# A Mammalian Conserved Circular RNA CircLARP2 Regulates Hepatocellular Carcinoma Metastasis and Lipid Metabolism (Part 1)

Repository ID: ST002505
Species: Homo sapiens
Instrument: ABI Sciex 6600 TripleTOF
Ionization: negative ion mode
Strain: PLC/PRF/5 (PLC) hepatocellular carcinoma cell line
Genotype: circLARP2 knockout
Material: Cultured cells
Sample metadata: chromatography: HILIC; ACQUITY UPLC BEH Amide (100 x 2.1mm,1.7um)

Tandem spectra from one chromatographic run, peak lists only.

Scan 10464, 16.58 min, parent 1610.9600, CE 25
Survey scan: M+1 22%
strong (>30%): 101.5646 217.4870 280.2340 319.4027 405.4341 863.3052 910.6693 1071.0172 1474.9540

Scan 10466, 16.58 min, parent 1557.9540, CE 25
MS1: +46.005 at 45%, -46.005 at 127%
strong (>30%): 90.0025 111.9109 141.8806 213.9056 215.7239 304.0700 554.5287 1204.9170

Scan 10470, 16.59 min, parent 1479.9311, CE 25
strong (>30%): 78.9582 152.9955 279.2340 280.2372 281.2501 282.2536 305.2491
medium (5-30%): 153.9993 253.2157 283.2581 306.2531 415.2266 416.2291 417.2429 418.2456 433.2366 435.2517 441.2412 697.4918 723.4902 724.5065 1156.6099

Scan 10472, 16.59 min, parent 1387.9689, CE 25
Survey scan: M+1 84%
strong (>30%): 78.9582 152.9955 241.2183 253.2182 255.2339 267.2340 281.2499 389.2121 1387.9655
medium (5-30%): 227.2025 269.2497 377.2125 391.2299 403.2265 407.2208 417.2422 435.2533 645.4525 659.4688 671.4693 673.4824 685.4872

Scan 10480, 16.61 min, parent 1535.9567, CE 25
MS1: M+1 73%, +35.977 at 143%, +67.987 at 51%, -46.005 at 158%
strong (>30%): 83.1787 84.7058 86.5197 89.6237 94.4864 118.4942 118.5030 247.2952 301.9525 448.2547 590.5612 648.8505 650.3785 1055.1642

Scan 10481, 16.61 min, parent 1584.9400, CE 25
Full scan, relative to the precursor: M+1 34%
strong (>30%): 91.3849 113.5871 121.0514 121.5590 185.4154 281.2478 350.9619 836.0396 1154.7366 1198.0853 1289.2095 1379.7021 1507.0619

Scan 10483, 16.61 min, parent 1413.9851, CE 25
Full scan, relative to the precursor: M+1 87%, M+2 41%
strong (>30%): 78.9582 152.9955 253.2181 267.2339 281.2495 389.2113
medium (5-30%): 96.9690 279.2340 403.2267 407.2213 417.2423 421.2383 435.2527 657.4526 671.4685 685.4839 699.5010 1413.9838
weak (<5%): 241.2175 255.2351 295.2656 415.2276

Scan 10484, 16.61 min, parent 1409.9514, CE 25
strong (>30%): 152.9955 253.2180 255.2350 267.2334 281.2494 1409.9354
medium (5-30%): 78.9579 99.9837 216.2428 241.2181 268.8721 371.3296 375.3415 389.2106 417.2455 604.0073 839.6576 1164.0217 1266.3014

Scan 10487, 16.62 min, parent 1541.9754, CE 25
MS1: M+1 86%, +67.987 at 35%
strong (>30%): 215.7564 279.2335 281.2502 1473.9716
medium (5-30%): 77.4800 84.2508 115.7114 135.0525 164.1068 253.6950 1081.1973 1238.7959

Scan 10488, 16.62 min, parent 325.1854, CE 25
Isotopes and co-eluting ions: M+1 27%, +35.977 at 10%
strong (>30%): 325.1854
medium (5-30%): 189.0082
weak (<5%): 84.9005 141.1169 153.1585 197.1847

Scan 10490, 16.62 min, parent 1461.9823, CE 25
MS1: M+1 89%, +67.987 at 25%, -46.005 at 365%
strong (>30%): 152.9954 267.2337 279.2340 281.2497 1461.9819
medium (5-30%): 78.9580 215.0280 253.2175 254.9456 295.2650 389.2111 403.2273 415.2275 417.2430 843.4595 855.4598 857.4743
weak (<5%): 583.7104 626.4574 869.5026

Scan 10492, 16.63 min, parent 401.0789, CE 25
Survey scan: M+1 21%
strong (>30%): 112.9845 313.1010 331.1100 357.0907
medium (5-30%): 217.8048 230.1928 308.2345

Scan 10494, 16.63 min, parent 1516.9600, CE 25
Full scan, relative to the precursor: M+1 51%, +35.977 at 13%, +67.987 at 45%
strong (>30%): 152.9961 187.6287 215.9619 253.2149 279.2343 281.2495 342.8285 343.4316 1448.9844
medium (5-30%): 78.6500 97.2128 117.3042 143.9844 155.2690 178.7348

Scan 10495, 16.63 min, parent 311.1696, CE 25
strong (>30%): 174.9560 311.1696
medium (5-30%): 146.9607 223.0404 241.0505 267.0315
weak (<5%): 217.2567 242.9438

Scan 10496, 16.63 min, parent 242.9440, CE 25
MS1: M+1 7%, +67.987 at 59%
strong (>30%): 174.9559
medium (5-30%): 146.9606

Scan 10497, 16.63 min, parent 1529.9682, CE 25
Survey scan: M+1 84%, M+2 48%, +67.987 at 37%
strong (>30%): 152.9958 267.2332 279.2343 281.2495 1461.9866
medium (5-30%): 78.9583 99.4686 101.8387 102.5677 133.3285 215.9696 253.2174 328.4291 506.8317 591.2276 835.9315 843.4577 855.4623

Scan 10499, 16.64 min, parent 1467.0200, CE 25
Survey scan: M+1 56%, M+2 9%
strong (>30%): 78.9582 152.9951 279.2351 280.2388 281.2496
medium (5-30%): 253.2179 282.2545 295.2657 305.2482 415.2264 417.2412 697.4869 711.5020 744.8455 1466.9993

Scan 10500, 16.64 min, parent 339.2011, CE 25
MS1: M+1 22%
strong (>30%): 339.2007
weak (<5%): 80.0919 175.9742 203.9376 206.1314

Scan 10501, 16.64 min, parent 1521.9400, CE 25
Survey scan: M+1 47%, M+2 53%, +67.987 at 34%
strong (>30%): 123.9552 230.8219 253.2176 281.2498 332.8971 379.6394 483.8841 722.5750 745.0176 977.3267 1114.3419

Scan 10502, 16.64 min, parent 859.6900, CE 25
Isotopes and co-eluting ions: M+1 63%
strong (>30%): 799.6727
medium (5-30%): 122.1081 168.0424 237.0141 301.9485 330.6848 427.8008 536.7346 589.1406 711.5319

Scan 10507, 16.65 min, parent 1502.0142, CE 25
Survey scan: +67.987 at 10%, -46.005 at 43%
strong (>30%): 152.9954 281.2491
medium (5-30%): 76.1776 78.9583 82.1119 89.2265 114.8934 146.5283 184.5531 279.2323 282.2537 417.2437 699.4933 1502.0128

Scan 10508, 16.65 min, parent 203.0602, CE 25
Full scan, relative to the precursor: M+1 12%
strong (>30%): 161.0128
medium (5-30%): 114.9379 118.9655 158.9973 160.8921 203.0602
weak (<5%): 81.8876 99.9248 113.0600 115.9206 116.9284 116.9390 144.9242 175.0656

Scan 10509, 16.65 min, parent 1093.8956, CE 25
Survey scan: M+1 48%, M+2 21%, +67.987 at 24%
strong (>30%): 168.0435 751.6194 1033.8610
medium (5-30%): 78.9588 255.2335 275.9045 281.2488 410.3742 458.8608 544.2819 779.6640 809.3295 939.6660 1020.8082 1028.1768

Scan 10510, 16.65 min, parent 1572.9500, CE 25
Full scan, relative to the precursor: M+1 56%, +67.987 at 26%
strong (>30%): 117.1921 118.4632 122.1934 125.8612 159.7068 281.2505 301.9001 305.1264 372.3365 468.4061 593.9691 1006.8859

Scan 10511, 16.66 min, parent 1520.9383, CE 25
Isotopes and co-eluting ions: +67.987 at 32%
strong (>30%): 91.4167 101.0318 415.2264 423.0942 587.3871 1358.3905

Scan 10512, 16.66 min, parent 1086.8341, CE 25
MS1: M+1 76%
strong (>30%): 180.9832 253.2189 271.2294 281.2501 283.2659 379.3540 537.4944 554.3873 652.9433
medium (5-30%): 153.1624

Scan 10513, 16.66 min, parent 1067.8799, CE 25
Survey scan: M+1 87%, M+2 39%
strong (>30%): 168.0433 255.2343 751.6132 1007.8627
medium (5-30%): 116.8687 289.9609 301.9097 392.9452 828.2812

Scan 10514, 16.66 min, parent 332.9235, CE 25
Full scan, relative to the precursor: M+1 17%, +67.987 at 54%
strong (>30%): 112.9849 265.1493
medium (5-30%): 217.8110

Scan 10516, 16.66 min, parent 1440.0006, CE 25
strong (>30%): 78.9582 152.9954 267.2337 279.2338 281.2495
medium (5-30%): 96.9689 253.2179 295.2649 389.2107 403.2273 415.2271 417.2424 421.2389 433.2374 435.2522 683.4718 685.4842 697.4838 699.5026 1439.9967
weak (<5%): 671.4675 711.5010

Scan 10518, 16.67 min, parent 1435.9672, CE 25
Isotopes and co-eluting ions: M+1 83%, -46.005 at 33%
strong (>30%): 152.9955 253.2177 267.2336 281.2497 1435.9727
medium (5-30%): 78.9584 85.0375 155.0306 279.2338 389.2117 403.2299 417.2433 687.7376 815.4258 829.4450 843.4608 949.2293

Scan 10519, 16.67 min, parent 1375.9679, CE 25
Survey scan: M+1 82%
strong (>30%): 78.9581 152.9955 227.2021 255.2337 281.2496 391.2267
medium (5-30%): 253.2180 363.1942 381.2083 389.2107 409.2375 417.2436 645.4521 673.4849 1375.9652
weak (<5%): 96.9690 256.2375 282.2509 407.2248 414.0639 701.4922 809.4772

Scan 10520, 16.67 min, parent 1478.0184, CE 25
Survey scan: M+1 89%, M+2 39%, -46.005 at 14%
strong (>30%): 78.9582 152.9955 279.2338 281.2496
medium (5-30%): 253.2189 303.2333 305.2492 415.2278 417.2426 435.2520 441.2427 697.4833 699.5037 721.4871 723.5060 1478.0049
weak (<5%): 96.9692 217.1132 282.2562 307.2657 433.2361 439.2267

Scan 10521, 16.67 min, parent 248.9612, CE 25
strong (>30%): 112.9849

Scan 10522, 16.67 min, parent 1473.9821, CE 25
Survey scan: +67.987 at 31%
strong (>30%): 152.9955 279.2335 281.2491 1473.9781
medium (5-30%): 78.9584 131.9456 216.0587 253.2170 528.9800 778.8776 855.4618 1014.1930

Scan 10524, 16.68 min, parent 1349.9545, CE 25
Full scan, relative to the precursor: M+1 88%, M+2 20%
strong (>30%): 78.9582 152.9955 227.2018 255.2332 281.2509 391.2265
medium (5-30%): 83.0425 149.8508 397.7433 522.3743 673.4810 866.6465

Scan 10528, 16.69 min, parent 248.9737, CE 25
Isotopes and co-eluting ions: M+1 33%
strong (>30%): 248.9739
medium (5-30%): 112.9849

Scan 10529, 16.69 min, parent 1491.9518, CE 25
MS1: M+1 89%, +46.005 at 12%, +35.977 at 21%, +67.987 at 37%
strong (>30%): 152.9955 253.2177 255.2327 281.2497 831.4547 1423.9685
medium (5-30%): 78.9580 216.7546 216.7751 310.8699 334.2697 408.3299 417.2383 829.4393

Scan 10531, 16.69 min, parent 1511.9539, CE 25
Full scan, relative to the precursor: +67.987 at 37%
strong (>30%): 92.0957 98.6639 217.4142 281.2493 312.0527 326.9393 344.9490 436.9946 794.9689 891.4219 919.4467 1423.0527

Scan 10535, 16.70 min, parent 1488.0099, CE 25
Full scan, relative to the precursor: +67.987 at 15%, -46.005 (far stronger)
strong (>30%): 113.8448 148.1894 152.9957 206.9667 215.1229 271.2639 281.2499 320.8672 365.0002 514.5765 1132.0376 1380.0978

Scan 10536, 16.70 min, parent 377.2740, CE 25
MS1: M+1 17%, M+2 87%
strong (>30%): 82.6651 111.0700 140.2614

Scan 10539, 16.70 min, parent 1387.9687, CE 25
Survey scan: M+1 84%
strong (>30%): 78.9582 152.9951 253.2186 255.2334 267.2343 281.2493 389.2118
medium (5-30%): 90.9380 101.8730 115.0749 241.2169 368.3412 417.2430 582.1646 659.4701 671.4753 1387.9772

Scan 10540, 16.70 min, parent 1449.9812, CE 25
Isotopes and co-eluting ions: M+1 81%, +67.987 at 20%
strong (>30%): 253.2180 281.2495 1449.9803
medium (5-30%): 78.9581 152.9954 389.2115 417.2427 829.4439 857.4749
weak (<5%): 254.9442 279.2342 593.2285

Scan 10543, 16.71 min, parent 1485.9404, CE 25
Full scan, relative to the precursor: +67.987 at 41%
strong (>30%): 94.0993 301.8960 326.9401 344.9506 379.6915 382.3904 436.9971 505.5773 1164.4952 1485.9525

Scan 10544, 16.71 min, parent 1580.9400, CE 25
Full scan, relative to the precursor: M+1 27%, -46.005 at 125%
strong (>30%): 105.8920 138.6141 195.3626 204.6794 401.3616 412.9383 457.6313 628.0884 1483.7896

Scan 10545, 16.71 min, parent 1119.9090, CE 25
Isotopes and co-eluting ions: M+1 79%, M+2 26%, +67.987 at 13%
strong (>30%): 281.2492 777.6290 1059.8969
medium (5-30%): 78.9580 159.8099 168.0437 217.8394 217.8728 245.7618 385.2429 597.1180 615.8365 715.4992 788.7327 801.6935

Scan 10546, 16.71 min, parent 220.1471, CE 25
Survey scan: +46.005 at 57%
strong (>30%): 220.1466
medium (5-30%): 177.0358 191.0486

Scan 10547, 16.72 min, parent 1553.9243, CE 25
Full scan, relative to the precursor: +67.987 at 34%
strong (>30%): 116.2866 173.1022 330.1252 400.6461 539.8787 907.8815 1099.8876

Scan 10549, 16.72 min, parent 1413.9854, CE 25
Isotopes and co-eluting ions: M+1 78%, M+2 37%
strong (>30%): 78.9581 152.9955 253.2180 267.2336 281.2495 389.2109
medium (5-30%): 96.9691 255.2348 279.2332 403.2270 407.2221 415.2267 417.2445 421.2380 435.2565 671.4686 685.4833 1413.9830
weak (<5%): 241.2186 253.2470 657.4534 697.4855

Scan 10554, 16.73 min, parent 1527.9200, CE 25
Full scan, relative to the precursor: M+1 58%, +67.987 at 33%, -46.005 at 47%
strong (>30%): 79.0796 108.4568 148.0543 214.9729 254.5216 259.0521 261.7723 281.2485 301.9044 358.6950 838.9510

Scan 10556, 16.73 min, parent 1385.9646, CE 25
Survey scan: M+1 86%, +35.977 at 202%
strong (>30%): 78.9580 253.2180 281.2497 348.9171 612.3940 671.4642 863.8445
medium (5-30%): 197.8963 203.7989 267.2323

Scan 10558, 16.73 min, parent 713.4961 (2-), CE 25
strong (>30%): 253.2182 281.2504
medium (5-30%): 142.9051 331.2908 382.7852 417.2407 611.0287 640.1310 843.0711 1256.5977 1285.5254

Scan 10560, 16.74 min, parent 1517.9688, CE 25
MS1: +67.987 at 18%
strong (>30%): 253.2185 281.2494 1449.9835
medium (5-30%): 77.5861 107.3584 152.9954 254.9429 279.2314 389.2112 417.2430 829.4400 857.4769
weak (<5%): 120.9362

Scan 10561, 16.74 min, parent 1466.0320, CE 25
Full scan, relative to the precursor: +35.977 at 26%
strong (>30%): 78.9582 152.9955 279.2328 281.2496
medium (5-30%): 96.9689 253.2175 255.2331 267.2345 295.2664 305.2506 403.2236 415.2281 417.2422 441.2430 459.2578 697.4893 711.5022 845.4098
weak (<5%): 193.2141 342.1412 366.9945 1438.1556

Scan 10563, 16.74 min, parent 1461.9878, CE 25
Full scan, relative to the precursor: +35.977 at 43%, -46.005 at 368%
strong (>30%): 267.2324 279.2332 281.2508 427.9881 491.4804 740.7552 1461.9855
medium (5-30%): 178.0595

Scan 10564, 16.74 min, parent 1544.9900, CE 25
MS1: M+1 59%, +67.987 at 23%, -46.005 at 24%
strong (>30%): 79.6307 83.0967 91.0780 93.9785 112.3244 127.5740 155.7650 215.7557 229.1093 279.2345 281.2487 291.4502 293.6411 590.8755 979.7473 1476.9784

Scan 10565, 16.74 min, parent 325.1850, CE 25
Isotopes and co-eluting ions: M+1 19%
strong (>30%): 325.1848
medium (5-30%): 214.8640
weak (<5%): 91.7908 127.7560 220.4572

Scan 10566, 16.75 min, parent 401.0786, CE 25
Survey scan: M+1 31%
strong (>30%): 301.9045 313.1011 331.1102 357.0904
medium (5-30%): 112.9941 196.9838 294.9543 378.1376

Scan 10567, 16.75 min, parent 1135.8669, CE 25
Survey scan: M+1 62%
strong (>30%): 112.9846
medium (5-30%): 140.0339 331.7520 403.2251 542.7345 568.5273 1125.0829

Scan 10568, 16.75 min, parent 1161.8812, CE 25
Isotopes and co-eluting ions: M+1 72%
strong (>30%): 112.9847 229.1036 282.2581 301.9004

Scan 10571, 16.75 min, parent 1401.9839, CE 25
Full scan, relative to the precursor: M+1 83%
strong (>30%): 78.9582 152.9955 253.2181 255.2337 281.2496
medium (5-30%): 96.9689 227.2017 389.2116 391.2271 407.2217 409.2375 417.2426 435.2527 645.4547 671.4694 673.4847 699.4993 1401.9850
weak (<5%): 279.2344 282.2542 283.2652 807.4625

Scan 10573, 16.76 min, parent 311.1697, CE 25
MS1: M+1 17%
strong (>30%): 174.9557 311.1696
medium (5-30%): 223.0406 241.0509 267.0311 301.9012
weak (<5%): 120.1378 146.9615 188.0074 190.2172 205.9888 252.0498

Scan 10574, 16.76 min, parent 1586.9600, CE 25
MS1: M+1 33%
strong (>30%): 204.0855 215.5694 253.2169 266.3190 281.2503 301.9044 1208.3906 1388.4918 1450.9735

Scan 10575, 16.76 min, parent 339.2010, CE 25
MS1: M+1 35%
strong (>30%): 339.2007
medium (5-30%): 301.9473
